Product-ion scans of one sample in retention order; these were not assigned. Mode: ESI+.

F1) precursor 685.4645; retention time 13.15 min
683.6394 30
683.4396 27
683.4027 40
584.1629 24
362.9233 46
351.1288 25
235.0461 31
226.9474 100
225.0333 23
200.9473 29
194.0835 26
158.9602 44
136.0478 23
128.1428 25

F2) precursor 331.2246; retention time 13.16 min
329.1827 43
315.1760 71
303.1829 88
291.1200 100
268.2829 26
246.0723 64
218.2654 34
199.0730 53
195.1163 72
192.0287 67
175.8311 40
161.1293 57
123.1146 95
117.0688 69

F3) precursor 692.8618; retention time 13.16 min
690.7877 14
623.3364 11
521.2925 16
430.9095 17
362.9189 19
289.9225 13
284.9063 14
243.7238 12
233.1124 12
226.9480 100
218.9229 12
216.9199 37
215.1421 13
158.9607 35

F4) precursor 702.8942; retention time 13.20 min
677.0820 4
498.9017 5
459.3127 4
430.9176 11
417.1866 4
362.9742 5
362.9248 27
295.2595 4
294.9386 9
231.0975 4
226.9510 100
218.1464 4
158.9636 6
80.9099 4

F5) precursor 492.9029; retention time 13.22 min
491.3864 54
491.3162 31
421.2687 32
335.2867 34
334.9187 29
312.8635 35
307.7900 29
288.9206 100
264.8583 30
221.1191 29
220.9348 69
203.1184 29
190.0926 37
106.1304 27

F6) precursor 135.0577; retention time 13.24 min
124.1458 8
121.0855 100
120.0762 30
106.0664 25
93.0724 20

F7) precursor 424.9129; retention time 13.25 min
423.1985 44
403.2519 46
398.9051 41
391.3425 39
373.2745 40
362.8870 58
288.9218 98
274.9119 43
250.9345 47
232.9250 67
220.9324 100
214.9161 55
144.0699 40
116.1082 40

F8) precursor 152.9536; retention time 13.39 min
116.9270 28
83.8341 33
66.4900 100

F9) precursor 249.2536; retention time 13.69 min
240.9142 48
206.0018 39
205.1172 45
190.9385 33
185.9283 37
176.0691 38
167.9211 44
143.0567 34
143.0139 39
140.1506 39
136.0017 40
135.0526 100
122.9471 32
86.9701 38

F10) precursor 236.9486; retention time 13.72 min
234.9522 100
213.9649 45
213.9212 72
193.0732 45
191.9410 43
184.9575 43
183.9033 76
174.9564 49
172.9666 39
172.9381 45
170.0151 50
143.9461 41
136.9201 86
131.9746 50

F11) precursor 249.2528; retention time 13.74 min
212.9299 37
205.9307 33
194.9475 32
193.2228 33
193.0679 37
190.9415 34
185.9741 35
167.9180 53
154.9300 33
143.9725 48
136.0739 35
135.0506 100
130.0057 68
124.9638 31

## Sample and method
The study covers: Acropora, Porites
Acquired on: maXis
Extract: 70% methanol
Material: coral or algae tissue disc
Method: maXis qTOF positive mode
Setting: Vostok island
Transect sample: D
Data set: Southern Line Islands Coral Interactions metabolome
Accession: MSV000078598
